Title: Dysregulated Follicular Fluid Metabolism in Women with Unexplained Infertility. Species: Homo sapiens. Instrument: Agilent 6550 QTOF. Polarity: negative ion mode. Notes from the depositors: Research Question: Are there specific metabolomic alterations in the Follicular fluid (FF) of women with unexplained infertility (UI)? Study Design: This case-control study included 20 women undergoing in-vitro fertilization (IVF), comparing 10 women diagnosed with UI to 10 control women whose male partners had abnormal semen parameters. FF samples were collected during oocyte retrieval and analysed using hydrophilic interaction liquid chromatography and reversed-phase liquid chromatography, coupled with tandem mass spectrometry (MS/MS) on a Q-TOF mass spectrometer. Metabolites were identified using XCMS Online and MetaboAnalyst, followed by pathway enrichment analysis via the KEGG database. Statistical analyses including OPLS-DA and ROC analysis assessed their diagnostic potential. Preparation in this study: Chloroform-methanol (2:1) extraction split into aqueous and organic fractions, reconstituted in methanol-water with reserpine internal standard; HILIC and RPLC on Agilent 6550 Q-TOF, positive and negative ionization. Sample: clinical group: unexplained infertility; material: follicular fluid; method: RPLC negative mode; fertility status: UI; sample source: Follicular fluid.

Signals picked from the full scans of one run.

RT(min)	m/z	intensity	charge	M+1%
9.86	797.0242	2.4e3	-	-
9.86	741.0183	2.4e3	-	-
9.86	765.0215	2.4e3	-	-
9.86	747.0147	2.3e3	-	-
9.86	642.3065	2.3e3	-	-
9.86	761.0164	2.2e3	-	-
9.86	437.2704	2.2e3	-	-
9.86	763.0232	2.2e3	-	-
9.86	310.9961	2.1e3	-	-
9.93	380.9950	3.0e3	-	-
9.93	340.9955	3.0e3	-	-
9.93	309.2787	2.9e3	-	-
9.93	580.9947	2.9e3	-	-
9.93	847.0236	2.8e3	-	-
9.93	230.9871	2.7e3	-	-
9.93	290.9873	2.7e3	-	-
9.93	330.9893	2.7e3	-	-
9.93	871.0246	2.5e3	-	-
9.93	322.9957	2.5e3	-	-
9.93	707.0187	2.5e3	-	-
9.93	793.0156	2.5e3	-	-
9.93	342.9941	2.5e3	-	-
9.93	697.0157	2.4e3	-	-
9.93	757.0186	2.4e3	-	-
9.93	813.0211	2.4e3	-	-
9.93	693.0192	2.4e3	-	-
9.93	799.0186	2.3e3	-	-
9.93	739.0163	2.3e3	-	-
9.93	823.0207	2.3e3	-	-
9.93	771.0145	2.3e3	-	-
9.93	483.0049	2.3e3	-	-
9.93	733.0196	2.3e3	-	-
9.93	428.9999	2.3e3	-	-
9.93	382.9999	2.3e3	-	-
9.93	767.0232	2.2e3	-	-
9.93	683.0179	2.2e3	-	-
9.93	178.9934	2.2e3	-	-
9.93	459.0025	2.2e3	-	-
9.93	427.0016	2.1e3	-	-
9.93	214.9942	2.1e3	-	-
9.99	204.9899	3.3e3	-	-
9.99	298.9947	3.0e3	-	-
9.99	831.0184	2.8e3	-	-
9.99	280.9898	2.7e3	-	-
9.99	815.0184	2.7e3	-	-
9.99	845.0224	2.7e3	-	-
9.99	861.0288	2.7e3	-	-
9.99	787.0173	2.7e3	-	-
9.99	669.0171	2.6e3	-	-
9.99	681.0156	2.6e3	-	-
9.99	817.0185	2.6e3	-	-
9.99	610.3639	2.6e3	-	-
9.99	811.0165	2.6e3	-	-
9.99	759.0133	2.6e3	-	-
9.99	789.0200	2.5e3	-	-
9.99	863.0243	2.5e3	-	-
9.99	819.0210	2.5e3	-	-
9.99	829.0227	2.5e3	-	-
9.99	855.0216	2.5e3	-	-
9.99	821.0227	2.5e3	-	-
9.99	879.0273	2.4e3	-	-
9.99	735.0169	2.4e3	-	-
9.99	487.0050	2.4e3	-	-
9.99	835.0223	2.4e3	-	-
9.99	833.0235	2.4e3	-	-
9.99	278.9917	2.4e3	-	-
9.99	324.9957	2.4e3	-	-
9.99	779.0210	2.4e3	-	-
9.99	795.0207	2.4e3	-	-
9.99	408.9952	2.4e3	-	-
9.99	715.0148	2.4e3	-	-
9.99	434.9988	2.3e3	-	-
9.99	753.0146	2.3e3	-	-
9.99	284.9960	2.3e3	-	-
9.99	909.0240	2.3e3	-	-
9.99	667.0169	2.3e3	-	-
9.99	282.9815	2.2e3	-	-
9.99	899.0254	2.2e3	-	-
9.99	841.0192	2.2e3	-	-
9.99	881.0262	2.2e3	-	-
9.99	507.0033	2.1e3	-	-
9.99	729.0220	2.1e3	-	-
9.99	749.0243	2.1e3	-	-
10.05	354.9966	2.8e3	-	-
10.05	865.0225	2.7e3	-	-
10.05	857.0201	2.6e3	-	-
10.05	875.0248	2.6e3	-	-
10.05	893.0236	2.6e3	-	-
10.05	394.9988	2.6e3	-	-
10.05	366.9946	2.6e3	-	-
10.05	358.9961	2.5e3	-	-
10.05	488.9838	2.5e3	-	-
10.05	849.0204	2.4e3	-	-
10.05	709.0149	2.4e3	-	-
10.05	388.9963	2.4e3	-	-
10.05	278.9880	2.4e3	-	-
10.05	841.0264	2.4e3	-	-
10.05	318.9916	2.4e3	-	-
10.05	877.0221	2.4e3	-	-
10.05	921.0257	2.4e3	-	-
10.05	723.0185	2.3e3	-	-
10.05	246.9979	2.3e3	-	-
10.05	923.0266	2.3e3	-	-
10.05	689.0170	2.3e3	-	-
10.05	895.0240	2.3e3	-	-
10.05	350.9972	2.2e3	-	-
10.05	465.0026	2.2e3	-	-
10.05	443.0014	2.2e3	-	-
10.05	731.0115	2.2e3	-	-
10.05	414.9969	2.1e3	-	-
10.05	535.0058	2.1e3	-	-
10.05	300.9977	2.0e3	-	-
10.13	611.4865	3.5e3	-	-
10.13	485.2871	3.4e3	-	-
10.13	873.0258	2.9e3	-	-
10.13	915.0252	2.8e3	-	-
10.13	943.0267	2.7e3	-	-
10.13	506.8866	2.7e3	-	-
10.13	869.0222	2.6e3	-	-
10.13	911.0208	2.6e3	-	-
10.13	919.0261	2.5e3	-	-
10.13	903.0286	2.5e3	-	-
10.13	963.0253	2.5e3	-	-
10.13	931.0257	2.5e3	-	-
10.13	851.0204	2.5e3	-	-
10.13	292.9850	2.5e3	-	-
10.13	901.0238	2.5e3	-	-
10.13	455.0022	2.4e3	-	-
10.13	286.9954	2.4e3	-	-
10.13	897.0259	2.4e3	-	-
10.13	839.0184	2.4e3	-	-
10.13	803.0188	2.4e3	-	-
10.13	933.0248	2.4e3	-	-
10.13	889.0163	2.4e3	-	-
10.13	973.0301	2.4e3	-	-
10.13	913.0264	2.3e3	-	-
10.13	887.0213	2.3e3	-	-
10.13	891.0257	2.3e3	-	-
10.13	328.9930	2.3e3	-	-
10.13	885.0236	2.3e3	-	-
10.13	376.9960	2.3e3	-	-
10.13	867.0234	2.3e3	-	-
10.13	929.0257	2.2e3	-	-
10.13	949.0256	2.2e3	-	-
10.13	244.9872	2.1e3	-	-
10.13	541.0081	2.1e3	-	-
10.19	583.4496	3.6e3	-	-
10.19	576.8076	3.4e3	-	-
10.19	410.2212	3.3e3	-	-
10.19	673.0164	2.8e3	-	-
10.19	578.8048	2.7e3	-	-
10.19	925.0217	2.6e3	-	-
10.19	997.0293	2.6e3	-	-
10.19	883.0226	2.5e3	-	-
10.19	348.9979	2.5e3	-	-
10.19	559.0051	2.5e3	-	-
10.19	945.0277	2.4e3	-	-
10.19	979.0322	2.4e3	-	-
10.19	947.0261	2.4e3	-	-
10.19	959.0267	2.3e3	-	-
10.19	977.0249	2.3e3	-	-
10.19	969.0266	2.2e3	-	-
10.19	320.9943	1.9e3	-	-
10.26	174.8382	3.4e3	-	-
10.26	653.4407	2.8e3	-	-
10.26	166.8334	2.6e3	-	-
10.26	961.0285	2.4e3	-	-
10.26	991.0290	2.3e3	-	-
10.26	985.0257	2.3e3	-	-
10.26	975.0284	2.2e3	-	-
10.26	995.0291	2.2e3	-	-
10.26	981.0259	2.1e3	-	-
10.26	352.9941	2.0e3	-	-
10.33	158.8459	3.0e3	-	-
10.33	196.8104	2.4e3	-	-
10.33	488.9655	2.4e3	-	-
10.42	479.4075	3.3e3	-	-
10.42	198.8078	2.5e3	-	-
10.48	404.9994	1.9e3	-	-
10.48	214.9937	1.7e3	-	-
10.56	625.5035	3.5e3	-	-
10.56	683.4715	2.9e3	-	-
10.56	364.9936	2.0e3	-	-
10.56	511.0013	2.0e3	-	-
10.56	667.0254	2.0e3	-	-
10.56	535.0000	1.9e3	-	-
10.56	332.9940	1.9e3	-	-
10.56	446.9976	1.9e3	-	-
10.56	252.9922	1.7e3	-	-
10.56	503.0008	1.7e3	-	-
10.62	538.9631	3.0e3	-	-
10.62	638.9563	3.0e3	-	-
10.62	688.9527	2.8e3	-	-
10.62	588.9599	2.7e3	-	-
10.62	752.5277	2.7e3	-	-
10.62	489.0020	2.3e3	-	-
10.62	276.9924	2.0e3	-	-
10.62	666.0556	2.0e3	-	-
10.62	306.9941	1.9e3	-	-
10.62	236.9941	1.9e3	-	-
